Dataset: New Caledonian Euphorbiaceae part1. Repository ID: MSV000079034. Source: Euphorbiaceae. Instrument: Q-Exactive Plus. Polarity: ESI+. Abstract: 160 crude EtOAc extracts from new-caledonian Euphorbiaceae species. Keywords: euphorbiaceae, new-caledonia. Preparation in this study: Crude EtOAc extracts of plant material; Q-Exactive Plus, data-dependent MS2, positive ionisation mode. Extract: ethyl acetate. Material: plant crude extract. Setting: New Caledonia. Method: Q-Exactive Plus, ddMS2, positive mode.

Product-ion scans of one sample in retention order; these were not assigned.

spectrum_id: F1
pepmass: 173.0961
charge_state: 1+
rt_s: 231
mz_array: [173.0960,155.0854,155.0491,148.9772,145.1011,145.0647,131.0855,130.0731,129.0699,128.0621,117.0701,105.0338,91.0547]
intensity_array: [44.8,9.3,10.1,2.3,11.5,2.5,3.4,5.8,100.0,2.8,3.8,2.3,3.0]

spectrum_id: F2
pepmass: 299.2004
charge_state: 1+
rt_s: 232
mz_array: [299.2007,257.1537,253.1590,243.1390,239.1426,229.1227,225.1273,215.1066,213.1274,211.1121,203.1067,201.0909,191.1069,189.0910,187.1118,185.0958,177.0906,173.0963,165.0916,163.0753,161.0962,159.0806,155.0856,154.0779,149.0963,147.0802,135.0804,123.1170,121.1014,121.0649,109.1015,107.0857,95.0860,81.0703,69.0704,55.9351]
intensity_array: [22.7,9.3,7.6,9.0,9.9,22.0,6.7,20.0,13.2,9.1,50.5,10.4,7.2,18.7,10.1,9.9,9.0,8.8,6.6,100.0,20.3,6.3,9.7,6.0,7.9,13.3,29.4,47.6,6.2,23.5,12.0,9.1,11.8,12.8,8.4,8.9]

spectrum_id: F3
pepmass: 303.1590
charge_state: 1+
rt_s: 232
mz_array: [303.1588,285.1482,275.1648,272.1370,271.1327,244.1411,243.1378,229.1224,226.8937,225.1264,215.1431,211.1113,201.1273,201.0909,197.1324,187.1118,187.0753,183.1165,183.0804,175.0759,173.1325,173.0957,173.0598,171.1166,159.1168,159.0803,157.1012,155.0854,145.1015,143.0855,131.0858,121.0650,107.0858,95.0859,81.0705,69.0704]
intensity_array: [11.5,6.3,3.3,5.7,51.7,10.8,100.0,28.0,3.2,10.3,15.2,6.4,30.8,8.9,7.2,5.3,10.4,3.3,3.2,5.2,9.4,10.9,6.1,6.5,5.4,35.5,9.1,5.4,5.4,5.6,7.1,3.3,3.1,11.7,5.8,8.1]

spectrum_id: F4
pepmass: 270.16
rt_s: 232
mz_array: [270.1567,252.1464,251.1426,225.1275,223.1483,214.1347,213.1268,212.1187,199.1120,194.1057,193.1011,186.0993,185.0960,184.0876,183.1168,183.0802,182.1041,181.1011,173.0961,171.0803,169.1009,169.0647,167.0853,159.0803,157.1013,156.0887,155.0854,147.0806,143.0852,141.0695,121.0645,119.0856,109.1012,95.0858,81.0704,67.0547]
intensity_array: [97.2,3.0,7.8,2.6,3.6,2.5,2.7,2.1,2.5,2.3,5.9,2.8,11.9,7.4,3.2,9.3,2.6,7.3,5.7,7.2,3.1,2.3,7.4,2.4,10.8,22.2,100.0,3.0,2.1,3.7,4.3,2.1,3.5,2.6,2.1,3.5]

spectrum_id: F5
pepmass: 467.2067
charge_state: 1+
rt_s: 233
mz_array: [449.1945,418.1726,417.1693,325.1432,297.0756,265.0495,162.0674,161.0596,151.1116,137.0957,137.0599,133.0645,131.0490,130.0412,109.1012,83.0495]
intensity_array: [3.7,17.3,100.0,3.8,4.2,4.2,27.5,13.0,2.7,2.6,2.4,2.9,2.6,3.8,4.1,3.3]

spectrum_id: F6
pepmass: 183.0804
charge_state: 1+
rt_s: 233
mz_array: [183.0804,165.0697,156.0887,155.0854,154.0781,153.0697,141.0694,113.9639,55.0185]
intensity_array: [100.0,16.7,4.2,61.0,2.7,7.7,2.3,1.9,4.6]

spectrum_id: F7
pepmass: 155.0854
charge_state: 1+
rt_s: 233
mz_array: [155.0854,153.0697,131.9743,129.0698,115.0544,113.9638,95.0495,90.9481,72.9376]
intensity_array: [100.0,7.9,4.5,1.3,1.2,30.4,0.7,2.6,18.6]

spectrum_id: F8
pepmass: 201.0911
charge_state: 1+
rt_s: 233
mz_array: [201.0908,184.0838,183.0804,165.0698,159.1163,159.0805,156.0889,155.0854,153.0696,145.1012,141.0699,133.0644,131.0855,129.0699,117.0700,115.0541,91.0546,73.0289,55.0185]
intensity_array: [5.2,8.1,95.5,11.4,4.5,2.1,8.0,100.0,5.3,5.6,5.2,2.5,2.3,19.1,19.5,2.7,2.1,7.4,6.1]

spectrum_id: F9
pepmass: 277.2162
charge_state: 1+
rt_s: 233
mz_array: [277.2155,245.1167,217.0860,189.0908,171.1169,163.1482,161.1328,161.0584,159.1167,157.1011,151.1116,149.1322,147.1170,145.1012,135.1168,133.1012,131.0855,123.1169,121.1013,119.0857,111.0807,109.1016,107.0858,105.0701,97.0649,95.0859,95.0495,93.0702,91.0546,83.0860,81.0704,79.0547,69.0705,67.0548,55.0549,55.0185]
intensity_array: [43.5,9.9,11.9,10.4,11.6,11.3,17.4,21.4,10.3,14.4,13.7,35.3,23.1,12.4,50.7,35.3,12.2,10.4,57.6,30.5,40.0,29.0,62.7,28.0,16.6,54.1,15.4,100.0,25.7,22.9,53.5,50.1,29.3,51.4,27.2,25.1]

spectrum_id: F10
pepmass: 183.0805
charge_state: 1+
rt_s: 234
mz_array: [183.0803,166.0730,165.0696,156.0887,155.0853,154.0759,153.0697,141.0697,129.0699,115.0543,55.0185]
intensity_array: [100.0,4.7,17.7,16.1,61.8,3.1,9.4,2.7,1.5,1.9,6.1]

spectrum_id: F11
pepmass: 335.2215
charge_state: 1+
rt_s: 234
mz_array: [335.2203,301.2115,268.1781,257.1903,253.1579,239.1793,197.1333,179.1062,177.0909,173.1328,171.1168,165.0909,163.1113,161.0959,159.1170,157.1015,151.0750,149.0957,147.1168,147.0805,145.1012,135.1167,135.0805,133.1013,131.0857,123.1169,121.1014,119.0855,109.1013,107.0857,105.0699,95.0857,93.0703,81.0704,64.9378,64.9342]
intensity_array: [18.5,59.6,37.4,22.9,11.1,21.4,10.1,36.0,12.2,11.4,18.4,77.4,11.0,32.4,20.7,18.6,10.3,21.3,21.7,20.8,26.5,21.5,27.0,61.1,23.1,19.6,43.2,100.0,39.0,63.8,48.5,36.5,28.3,32.3,22.2,12.2]

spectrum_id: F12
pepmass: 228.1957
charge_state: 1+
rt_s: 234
mz_array: [212.0653,210.1848,186.0998,185.0958,183.1159,175.1478,157.0648,151.1477,149.1323,147.1162,135.1166,133.1009,123.1168,123.0808,121.1011,119.0856,111.0805,109.1013,107.0855,105.0699,97.1014,97.0652,96.0892,95.0858,93.0703,85.0651,85.0288,83.0859,83.0495,81.0703,79.0545,71.0495,69.0705,67.0548,57.0704,55.0549]
intensity_array: [31.2,6.8,13.5,34.4,4.6,19.9,2.8,4.9,5.6,7.5,2.8,13.4,9.7,4.1,4.1,10.7,8.0,73.0,7.2,4.6,21.5,5.1,5.0,100.0,11.6,6.4,22.7,49.8,27.1,50.6,6.8,4.4,20.5,38.6,5.2,33.7]

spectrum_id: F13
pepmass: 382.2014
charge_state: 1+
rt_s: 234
mz_array: [338.2116,337.2009,336.1955,320.2029,318.1846,308.2005,306.1848,300.1687,299.1639,291.1738,290.1903,288.1744,282.1490,278.1905,266.1171,255.1740,254.1623,253.1584,252.1364,248.1071,242.1174,236.1063,226.1708,225.1637,220.1119,212.1063,197.0957,171.1170,169.1014,159.0802,157.1008,155.0856,131.0859,121.1013,119.0855,95.0858]
intensity_array: [10.4,6.4,63.0,3.6,9.4,4.8,13.7,9.6,100.0,9.0,5.4,7.4,3.4,4.3,6.6,16.2,4.2,49.9,4.1,5.6,12.1,3.2,5.5,18.6,3.6,7.0,6.0,5.1,3.1,10.0,3.2,4.2,4.5,3.5,14.3,11.1]

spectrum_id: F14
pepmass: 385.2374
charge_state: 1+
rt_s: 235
mz_array: [385.2385,339.2335,329.1733,313.1441,301.1730,287.1272,283.1693,271.1685,239.1788,229.1225,227.1792,217.1223,201.0911,189.0910,187.1475,185.1325,173.1329,171.1171,159.1167,157.1012,145.1010,143.0855,135.1167,133.1012,131.0857,123.1169,121.1013,119.0858,109.1015,107.0859,97.1015,95.0859,93.0701,83.0860,81.0703,69.0704]
intensity_array: [29.3,38.0,75.6,55.2,30.2,33.5,35.4,42.3,44.0,29.9,68.9,29.7,35.4,33.8,33.0,42.1,39.5,33.8,36.7,45.3,38.6,50.3,90.7,31.2,64.6,66.4,43.8,60.0,100.0,49.8,30.0,79.5,35.4,39.6,38.4,45.3]

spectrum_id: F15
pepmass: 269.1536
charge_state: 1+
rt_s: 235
mz_array: [269.1535,255.1334,254.1300,251.1426,241.1220,227.1429,227.1075,223.1119,213.1275,213.0905,209.0955,199.1117,199.0757,195.1168,185.0959,181.1016,180.0931,175.0753,173.0962,171.0802,169.1006,167.0854,160.0880,155.0855,145.1012,143.0857,105.0700,69.0704]
intensity_array: [100.0,1.1,13.1,0.6,1.3,4.1,1.9,1.1,0.7,0.7,0.8,1.0,1.1,0.8,2.2,1.1,0.7,0.8,0.8,1.8,0.6,0.7,0.9,5.3,0.9,0.9,0.8,0.7]

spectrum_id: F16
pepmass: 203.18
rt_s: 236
mz_array: [203.1793,185.0972,184.0836,175.1480,167.0854,161.1323,160.1234,158.1047,157.1011,157.0649,156.0891,148.1201,147.1167,143.0856,135.1168,133.1012,131.0856,129.0698,123.1169,121.1012,119.0857,118.0732,117.0700,109.1014,107.0858,105.0701,95.0859,93.0702,92.0580,91.0546,83.0862,81.0704,79.0547,69.0705,67.0548,55.0549]
intensity_array: [100.0,10.1,4.1,15.2,9.0,23.8,3.4,2.9,28.4,14.1,4.9,5.4,81.6,8.3,5.1,36.1,3.2,16.1,9.3,21.9,39.6,3.3,35.6,40.2,32.6,35.9,53.4,13.5,4.6,89.0,4.6,36.1,12.8,11.0,6.3,3.7]

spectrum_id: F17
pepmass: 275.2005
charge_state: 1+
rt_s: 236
mz_array: [275.2000,257.1899,173.1317,171.1168,163.1116,161.1326,159.1165,157.1012,149.0962,147.1166,145.1009,137.0958,135.1166,135.0804,133.1010,131.0855,123.0806,121.1011,121.0649,119.0855,117.0701,109.1014,109.0649,107.0857,107.0495,105.0701,97.1015,95.0858,93.0702,91.0546,83.0860,81.0703,79.0546,69.0704,67.0548,55.0549]
intensity_array: [95.4,11.4,16.4,11.6,12.4,22.4,26.4,9.5,13.7,85.2,32.9,10.8,13.0,9.6,100.0,28.1,9.5,27.2,11.5,88.2,15.6,18.8,11.9,37.8,12.4,85.4,8.8,35.1,38.0,46.7,15.4,43.6,28.1,27.8,29.9,19.9]

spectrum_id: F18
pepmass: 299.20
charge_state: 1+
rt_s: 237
mz_array: [299.2004,281.1898,267.1736,255.1742,241.1590,239.1427,239.1062,225.1273,213.1271,211.1116,199.1116,197.1328,197.0958,187.1116,185.0963,173.0962,171.1163,169.1011,163.0753,161.0959,159.0798,157.1013,149.0961,147.0805,145.1009,137.0960,135.1168,135.0802,121.1014,119.0857,109.1013,107.0857,99.0808,95.0858,93.0704,81.0703]
intensity_array: [100.0,36.1,52.0,47.7,23.9,39.1,26.0,33.7,40.0,40.9,33.1,24.4,60.8,28.9,41.8,53.7,21.1,22.2,30.5,31.4,21.0,25.6,22.4,39.2,22.0,22.4,38.3,55.4,32.3,20.8,31.6,28.1,21.7,36.7,22.3,23.1]

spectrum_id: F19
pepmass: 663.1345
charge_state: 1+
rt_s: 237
mz_array: [428.1055,427.1021,426.0946,413.0851,412.0771,411.0692,400.1101,399.1072,398.0998,384.0826,383.0725,371.1118,368.0858,367.0800,355.0796,343.1168,339.0862,337.0702,311.0905,235.0602,210.0470,209.0442,202.0627,153.0544]
intensity_array: [8.4,81.8,29.4,4.2,5.0,4.2,4.3,43.5,41.9,7.4,8.2,23.0,3.6,14.9,2.9,8.2,12.8,2.8,7.1,5.2,4.7,100.0,12.0,6.7]

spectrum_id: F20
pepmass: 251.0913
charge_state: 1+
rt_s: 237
mz_array: [251.0910,242.0027,237.0708,236.0675,219.0612,218.0571,190.0623,107.0856,95.0857,81.0703]
intensity_array: [100.0,1.6,3.5,44.5,2.8,37.9,2.8,1.4,1.2,1.3]

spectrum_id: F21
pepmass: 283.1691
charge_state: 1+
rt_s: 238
mz_array: [283.1689,241.1587,241.1218,236.8787,231.9001,199.1117,197.1324,197.0961,195.1167,185.0958,175.1117,171.1165,171.0799,169.1009,163.1118,161.0959,159.1166,157.1012,149.0959,147.0802,145.1007,143.0855,133.1015,131.0856,123.0805,122.0681,121.1011,121.0648,119.0855,109.1016,107.0857,105.0701,95.0858,93.0702,83.0857,81.0703]
intensity_array: [100.0,2.8,4.2,2.2,3.0,4.2,1.5,2.7,1.5,3.9,2.4,2.0,5.2,1.7,2.4,2.4,1.5,2.9,6.2,2.5,1.6,2.7,2.7,2.7,2.0,2.0,2.0,50.7,3.0,1.4,4.8,2.8,2.1,2.4,1.5,1.4]

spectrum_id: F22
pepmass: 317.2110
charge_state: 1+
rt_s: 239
mz_array: [317.2105,299.2005,287.2000,271.2052,257.1527,253.1945,215.1426,215.1067,211.1116,199.1479,197.1324,189.0910,183.1166,177.0908,173.0959,171.1169,163.0750,159.1164,159.0799,157.1009,149.0960,149.0594,145.1009,143.0853,135.1168,135.0804,133.1013,131.0854,123.1171,121.1013,119.0856,109.1012,107.0856,95.0857,81.0702,69.0704]
intensity_array: [80.9,25.9,49.3,23.9,32.6,21.1,27.5,19.5,21.8,20.4,25.1,21.4,19.3,23.9,21.1,21.6,57.6,37.5,12.2,31.2,24.4,63.9,30.6,21.7,65.6,40.7,22.2,24.8,33.6,25.4,100.0,23.0,46.8,38.6,28.1,21.1]

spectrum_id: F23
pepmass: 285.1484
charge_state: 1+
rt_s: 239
mz_array: [285.1483,257.1532,241.1582,240.1458,239.1427,225.1273,221.1321,215.0699,211.1482,211.1117,210.1028,199.1115,197.1321,197.0959,185.0960,172.0835,171.0802,169.1006,159.0802,157.1010,155.0854,145.0647,121.0649,119.0854,105.0699,99.0806,95.0857,83.0859,63.9854,55.0549]
intensity_array: [6.2,2.1,10.9,5.2,51.0,2.2,10.8,23.0,5.8,3.2,2.0,4.0,14.8,6.6,5.5,6.3,100.0,2.5,2.6,2.6,2.4,2.8,2.7,2.2,2.3,7.0,2.1,2.4,2.2,2.5]

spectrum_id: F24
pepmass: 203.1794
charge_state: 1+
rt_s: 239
mz_array: [203.1793,185.0959,175.1479,175.1116,175.0738,161.1324,161.0594,160.1229,157.1016,156.0886,148.1198,147.1167,145.1010,143.0852,135.1168,133.1011,123.1171,121.1013,119.0856,117.0697,110.1047,109.1013,107.0857,105.0701,95.0858,93.0701,91.0545,84.9600,83.0859,81.0703,79.0546,69.0704,67.0549,63.8932,56.9654,55.0548]
intensity_array: [100.0,4.3,10.6,4.4,5.0,22.7,9.0,4.2,6.2,5.5,5.7,87.9,3.2,3.7,4.0,35.3,7.1,23.5,31.5,6.4,3.5,46.6,26.4,34.5,50.5,9.8,18.2,6.6,3.1,28.3,4.1,12.1,7.7,13.3,5.7,4.1]

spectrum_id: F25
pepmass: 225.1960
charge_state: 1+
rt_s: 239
mz_array: [225.1958,154.0622,153.0906,143.1177,101.1155,100.1123,83.0859,61.0403,57.0341,55.0547]
intensity_array: [100.0,3.0,2.8,20.4,4.0,83.1,13.1,10.7,19.7,2.7]

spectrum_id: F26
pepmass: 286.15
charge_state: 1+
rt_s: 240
mz_array: [242.1612,241.1585,240.1460,239.1427,222.1358,221.1322,216.0734,215.0699,211.1478,211.1111,210.1037,199.1116,198.1357,197.1323,197.0957,187.1115,185.0960,172.0835,171.0802,169.1009,159.0804,157.1012,155.0852,145.0644,119.0857,105.0701,99.0807,95.0858,83.0860,55.0549]
intensity_array: [2.3,12.5,14.4,43.0,3.3,10.8,5.4,21.7,5.5,2.6,2.2,3.8,3.9,12.8,6.4,3.0,5.7,20.8,100.0,2.5,2.4,3.3,3.4,3.8,2.9,2.3,6.6,2.5,2.8,2.9]

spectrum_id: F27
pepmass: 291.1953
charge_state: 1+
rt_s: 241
mz_array: [291.1953,273.1847,249.1482,161.0959,159.1163,157.1010,149.0959,147.0803,145.1011,143.0855,135.0804,133.1012,131.0854,129.0698,125.0960,121.1012,121.0649,119.0856,117.0700,109.1014,109.0650,107.0857,105.0701,97.1014,95.0858,95.0495,93.0702,91.0546,83.0860,81.0703,79.0547,69.0705,67.0548,57.0341,55.0549,55.0185]
intensity_array: [33.3,36.3,26.8,34.8,19.5,26.1,26.1,82.0,64.3,26.3,82.5,17.6,47.4,17.9,28.7,27.2,32.6,100.0,48.0,19.1,37.6,49.8,35.7,43.7,31.6,19.8,43.0,30.7,28.0,74.5,54.4,21.1,32.1,20.9,33.7,18.1]

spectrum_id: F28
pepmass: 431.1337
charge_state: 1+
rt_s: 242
mz_array: [401.0866,222.0520,221.0444,210.0480,209.0802,209.0443,194.0571,193.0491,181.0856,154.0577,153.0908,153.0545,138.0674,125.0597,121.0648,111.0443,110.0364,93.0701,93.0339,65.0391,57.0342]
intensity_array: [2.3,12.1,3.8,6.9,5.7,100.0,5.1,2.2,13.4,2.4,27.1,44.8,5.8,41.1,5.8,10.3,6.7,2.6,5.9,3.9,15.8]

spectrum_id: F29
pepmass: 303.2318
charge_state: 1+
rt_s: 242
mz_array: [285.2208,267.2106,257.1544,229.1587,227.1792,215.1785,215.1436,211.1475,201.0910,197.1324,189.1272,185.1323,177.1272,175.1477,175.1118,173.1321,171.1166,163.1114,159.1166,157.1011,151.1119,147.1168,145.1013,137.0959,135.1165,133.1008,123.1168,123.0804,121.1013,119.0857,111.0806,109.1012,107.0857,95.0858,93.0703,81.0704]
intensity_array: [35.2,100.0,28.2,27.3,74.0,41.9,32.8,28.5,19.3,26.6,46.9,24.1,20.4,34.2,21.1,36.0,36.5,21.4,27.5,19.5,21.9,25.6,31.3,30.5,34.2,28.9,21.5,24.6,45.1,23.5,23.4,31.3,42.1,46.0,21.5,33.3]

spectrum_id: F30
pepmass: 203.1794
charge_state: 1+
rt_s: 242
mz_array: [203.1793,175.1477,161.1323,160.1228,157.1012,148.1199,147.1167,145.1010,134.1045,133.1011,123.1170,121.1014,119.0856,109.1013,107.0857,106.0733,105.0701,95.0858,93.0702,91.0546,84.9601,83.0857,81.0703,79.0546,69.0704,67.0547,63.8888,55.0548]
intensity_array: [70.9,5.9,17.4,3.3,2.2,5.9,100.0,3.9,2.3,27.6,5.7,11.8,26.7,22.0,14.4,2.3,30.9,30.9,7.2,7.2,4.2,3.3,16.8,2.6,6.6,3.0,8.4,3.2]
